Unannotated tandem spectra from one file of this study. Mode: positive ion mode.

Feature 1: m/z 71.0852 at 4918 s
mass 41.050 | RelativeIntensity 717
mass 43.066 | RelativeIntensity 999
mass 51.952 | RelativeIntensity 133
mass 53.050 | RelativeIntensity 206
mass 55.066 | RelativeIntensity 46
mass 71.082 | RelativeIntensity 122

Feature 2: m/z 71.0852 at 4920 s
mass 41.053 | RelativeIntensity 999
mass 43.069 | RelativeIntensity 569
mass 53.054 | RelativeIntensity 53
mass 55.070 | RelativeIntensity 42

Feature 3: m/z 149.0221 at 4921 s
mass 65.056 | RelativeIntensity 999
mass 93.052 | RelativeIntensity 552
mass 121.048 | RelativeIntensity 290

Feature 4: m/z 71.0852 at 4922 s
mass 41.053 | RelativeIntensity 999
mass 43.034 | RelativeIntensity 295
mass 43.069 | RelativeIntensity 382
mass 53.055 | RelativeIntensity 252
mass 53.956 | RelativeIntensity 196
mass 55.950 | RelativeIntensity 88

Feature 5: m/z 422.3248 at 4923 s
mass 57.086 | RelativeIntensity 187
mass 71.103 | RelativeIntensity 247
mass 149.044 | RelativeIntensity 999
mass 167.054 | RelativeIntensity 94

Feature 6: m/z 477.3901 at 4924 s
mass 67.072 | RelativeIntensity 129
mass 71.103 | RelativeIntensity 276
mass 127.133 | RelativeIntensity 111
mass 130.094 | RelativeIntensity 119
mass 137.154 | RelativeIntensity 235
mass 187.169 | RelativeIntensity 107
mass 195.141 | RelativeIntensity 128
mass 223.188 | RelativeIntensity 172
mass 265.241 | RelativeIntensity 128
mass 329.266 | RelativeIntensity 225
mass 335.315 | RelativeIntensity 226
mass 343.285 | RelativeIntensity 153
mass 347.315 | RelativeIntensity 127
mass 417.389 | RelativeIntensity 250
mass 418.392 | RelativeIntensity 154
mass 431.404 | RelativeIntensity 300
mass 441.391 | RelativeIntensity 999
mass 459.399 | RelativeIntensity 615

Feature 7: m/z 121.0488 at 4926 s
mass 52.028 | RelativeIntensity 47
mass 65.049 | RelativeIntensity 999
mass 67.039 | RelativeIntensity 101
mass 93.044 | RelativeIntensity 177
mass 94.051 | RelativeIntensity 380

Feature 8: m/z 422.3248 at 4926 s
mass 57.079 | RelativeIntensity 275
mass 71.096 | RelativeIntensity 250
mass 83.096 | RelativeIntensity 64
mass 86.106 | RelativeIntensity 51
mass 147.125 | RelativeIntensity 50
mass 149.034 | RelativeIntensity 999
mass 167.047 | RelativeIntensity 148
mass 224.058 | RelativeIntensity 43
mass 340.207 | RelativeIntensity 58

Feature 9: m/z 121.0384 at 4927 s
mass 52.028 | RelativeIntensity 41
mass 65.049 | RelativeIntensity 999
mass 67.039 | RelativeIntensity 217
mass 93.045 | RelativeIntensity 137
mass 94.051 | RelativeIntensity 629
mass 121.040 | RelativeIntensity 46

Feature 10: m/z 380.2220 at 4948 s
mass 140.922 | RelativeIntensity 56
mass 192.022 | RelativeIntensity 42
mass 193.065 | RelativeIntensity 50
mass 196.987 | RelativeIntensity 59
mass 208.062 | RelativeIntensity 42
mass 223.043 | RelativeIntensity 67
mass 253.081 | RelativeIntensity 79
mass 264.260 | RelativeIntensity 43
mass 288.111 | RelativeIntensity 40
mass 307.246 | RelativeIntensity 541
mass 335.166 | RelativeIntensity 243
mass 337.182 | RelativeIntensity 489
mass 339.198 | RelativeIntensity 999
mass 344.261 | RelativeIntensity 57

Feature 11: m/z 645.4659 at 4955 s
mass 175.132 | RelativeIntensity 54
mass 184.070 | RelativeIntensity 70
mass 298.227 | RelativeIntensity 63
mass 311.292 | RelativeIntensity 55
mass 329.238 | RelativeIntensity 51
mass 335.165 | RelativeIntensity 105
mass 348.038 | RelativeIntensity 63
mass 363.152 | RelativeIntensity 53
mass 367.161 | RelativeIntensity 60
mass 452.345 | RelativeIntensity 134
mass 463.200 | RelativeIntensity 74
mass 528.399 | RelativeIntensity 81
mass 610.379 | RelativeIntensity 51
mass 613.445 | RelativeIntensity 506
mass 614.432 | RelativeIntensity 77
mass 627.406 | RelativeIntensity 51
mass 627.471 | RelativeIntensity 147
mass 645.463 | RelativeIntensity 999

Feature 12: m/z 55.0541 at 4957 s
mass 54.938 | RelativeIntensity 999
mass 54.958 | RelativeIntensity 28
mass 55.012 | RelativeIntensity 170

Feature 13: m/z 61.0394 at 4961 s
mass 44.013 | RelativeIntensity 999
mass 45.046 | RelativeIntensity 186

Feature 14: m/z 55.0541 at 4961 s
mass 51.022 | RelativeIntensity 999

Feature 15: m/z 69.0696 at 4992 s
mass 41.040 | RelativeIntensity 999

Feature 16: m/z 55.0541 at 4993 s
mass 54.937 | RelativeIntensity 999

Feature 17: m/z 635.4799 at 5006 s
mass 79.055 | RelativeIntensity 60
mass 184.072 | RelativeIntensity 105
mass 187.080 | RelativeIntensity 87
mass 229.145 | RelativeIntensity 63
mass 278.223 | RelativeIntensity 49
mass 279.233 | RelativeIntensity 63
mass 285.213 | RelativeIntensity 42
mass 323.255 | RelativeIntensity 50
mass 337.141 | RelativeIntensity 39
mass 423.349 | RelativeIntensity 43
mass 461.358 | RelativeIntensity 65
mass 561.302 | RelativeIntensity 37
mass 591.341 | RelativeIntensity 40
mass 599.452 | RelativeIntensity 58
mass 602.437 | RelativeIntensity 38
mass 603.413 | RelativeIntensity 38
mass 617.476 | RelativeIntensity 61
mass 635.480 | RelativeIntensity 999

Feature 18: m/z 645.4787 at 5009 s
mass 74.098 | RelativeIntensity 53
mass 184.072 | RelativeIntensity 999
mass 199.124 | RelativeIntensity 80
mass 227.025 | RelativeIntensity 52
mass 282.170 | RelativeIntensity 64
mass 301.214 | RelativeIntensity 60
mass 331.198 | RelativeIntensity 54
mass 332.165 | RelativeIntensity 70
mass 338.272 | RelativeIntensity 55
mass 361.140 | RelativeIntensity 55
mass 367.245 | RelativeIntensity 183
mass 443.011 | RelativeIntensity 59
mass 473.245 | RelativeIntensity 64
mass 571.772 | RelativeIntensity 55
mass 586.407 | RelativeIntensity 56
mass 613.441 | RelativeIntensity 573
mass 614.441 | RelativeIntensity 248
mass 627.477 | RelativeIntensity 147

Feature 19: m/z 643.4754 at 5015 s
mass 46.066 | RelativeIntensity 246
mass 47.069 | RelativeIntensity 108
mass 109.098 | RelativeIntensity 79
mass 125.059 | RelativeIntensity 103
mass 146.981 | RelativeIntensity 98
mass 183.119 | RelativeIntensity 81
mass 227.123 | RelativeIntensity 85
mass 264.973 | RelativeIntensity 81
mass 406.371 | RelativeIntensity 91
mass 454.184 | RelativeIntensity 82
mass 583.391 | RelativeIntensity 80
mass 584.397 | RelativeIntensity 419
mass 586.349 | RelativeIntensity 111
mass 597.471 | RelativeIntensity 89
mass 611.429 | RelativeIntensity 375
mass 611.624 | RelativeIntensity 94
mass 625.397 | RelativeIntensity 150
mass 625.459 | RelativeIntensity 999

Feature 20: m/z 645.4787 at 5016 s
mass 124.995 | RelativeIntensity 49
mass 165.087 | RelativeIntensity 43
mass 184.072 | RelativeIntensity 999
mass 365.172 | RelativeIntensity 49
mass 469.365 | RelativeIntensity 138
mass 470.355 | RelativeIntensity 42
mass 532.360 | RelativeIntensity 50
mass 613.440 | RelativeIntensity 330
mass 627.473 | RelativeIntensity 90

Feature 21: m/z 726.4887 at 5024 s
mass 44.050 | RelativeIntensity 999
mass 72.089 | RelativeIntensity 47
mass 74.092 | RelativeIntensity 48
mass 132.099 | RelativeIntensity 57
mass 154.065 | RelativeIntensity 68
mass 165.090 | RelativeIntensity 912
mass 205.118 | RelativeIntensity 71
mass 277.219 | RelativeIntensity 49
mass 298.123 | RelativeIntensity 145
mass 347.293 | RelativeIntensity 57
mass 404.211 | RelativeIntensity 74
mass 429.335 | RelativeIntensity 46
mass 429.371 | RelativeIntensity 92
mass 539.273 | RelativeIntensity 42
mass 583.436 | RelativeIntensity 49
mass 639.447 | RelativeIntensity 79
mass 655.298 | RelativeIntensity 52
mass 726.494 | RelativeIntensity 550

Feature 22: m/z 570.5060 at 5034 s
mass 74.097 | RelativeIntensity 999
mass 281.245 | RelativeIntensity 50

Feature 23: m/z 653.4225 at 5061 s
mass 60.082 | RelativeIntensity 110
mass 64.977 | RelativeIntensity 46
mass 74.097 | RelativeIntensity 71
mass 109.067 | RelativeIntensity 58
mass 124.988 | RelativeIntensity 43
mass 199.062 | RelativeIntensity 67
mass 231.135 | RelativeIntensity 46
mass 319.225 | RelativeIntensity 52
mass 339.160 | RelativeIntensity 46
mass 371.169 | RelativeIntensity 50
mass 372.184 | RelativeIntensity 103
mass 373.186 | RelativeIntensity 866
mass 373.270 | RelativeIntensity 50
mass 374.184 | RelativeIntensity 121
mass 635.403 | RelativeIntensity 51
mass 635.452 | RelativeIntensity 43
mass 637.305 | RelativeIntensity 68
mass 653.426 | RelativeIntensity 999

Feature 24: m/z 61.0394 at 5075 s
mass 43.019 | RelativeIntensity 225
mass 44.014 | RelativeIntensity 999
mass 45.058 | RelativeIntensity 185
mass 61.039 | RelativeIntensity 245

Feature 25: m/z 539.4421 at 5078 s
mass 81.069 | RelativeIntensity 554
mass 83.086 | RelativeIntensity 448
mass 97.103 | RelativeIntensity 630
mass 104.106 | RelativeIntensity 327
mass 203.139 | RelativeIntensity 318
mass 228.035 | RelativeIntensity 321
mass 237.184 | RelativeIntensity 322
mass 261.217 | RelativeIntensity 310
mass 266.283 | RelativeIntensity 357
mass 279.230 | RelativeIntensity 307
mass 337.245 | RelativeIntensity 423
mass 363.318 | RelativeIntensity 319
mass 451.389 | RelativeIntensity 517
mass 469.399 | RelativeIntensity 474
mass 487.415 | RelativeIntensity 650
mass 505.428 | RelativeIntensity 515
mass 521.429 | RelativeIntensity 689
mass 539.447 | RelativeIntensity 999

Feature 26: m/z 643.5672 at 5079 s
mass 46.066 | RelativeIntensity 999
mass 47.070 | RelativeIntensity 64
mass 165.125 | RelativeIntensity 53
mass 227.121 | RelativeIntensity 41
mass 281.243 | RelativeIntensity 68
mass 363.233 | RelativeIntensity 42

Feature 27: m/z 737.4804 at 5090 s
mass 140.069 | RelativeIntensity 101
mass 486.429 | RelativeIntensity 64
mass 596.477 | RelativeIntensity 43
mass 610.418 | RelativeIntensity 175
mass 611.417 | RelativeIntensity 54
mass 669.494 | RelativeIntensity 999
mass 670.493 | RelativeIntensity 150

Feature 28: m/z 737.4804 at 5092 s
mass 140.069 | RelativeIntensity 290
mass 141.072 | RelativeIntensity 85
mass 184.070 | RelativeIntensity 57
mass 333.195 | RelativeIntensity 44
mass 486.426 | RelativeIntensity 63
mass 596.469 | RelativeIntensity 42
mass 610.415 | RelativeIntensity 119
mass 669.492 | RelativeIntensity 999
mass 670.499 | RelativeIntensity 82
mass 705.481 | RelativeIntensity 51

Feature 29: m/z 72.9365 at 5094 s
mass 40.026 | RelativeIntensity 30
mass 41.040 | RelativeIntensity 94
mass 42.035 | RelativeIntensity 450
mass 44.014 | RelativeIntensity 102
mass 44.050 | RelativeIntensity 227
mass 55.935 | RelativeIntensity 497
mass 58.041 | RelativeIntensity 55
mass 72.937 | RelativeIntensity 999

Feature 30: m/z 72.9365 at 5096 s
mass 41.013 | RelativeIntensity 67
mass 42.035 | RelativeIntensity 374
mass 43.019 | RelativeIntensity 123
mass 44.051 | RelativeIntensity 613
mass 44.997 | RelativeIntensity 43
mass 45.051 | RelativeIntensity 37
mass 55.018 | RelativeIntensity 106
mass 55.935 | RelativeIntensity 280
mass 56.050 | RelativeIntensity 159
mass 72.938 | RelativeIntensity 999

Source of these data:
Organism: Homo sapiens
Mass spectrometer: 6545 Q-TOF LC/MS
Study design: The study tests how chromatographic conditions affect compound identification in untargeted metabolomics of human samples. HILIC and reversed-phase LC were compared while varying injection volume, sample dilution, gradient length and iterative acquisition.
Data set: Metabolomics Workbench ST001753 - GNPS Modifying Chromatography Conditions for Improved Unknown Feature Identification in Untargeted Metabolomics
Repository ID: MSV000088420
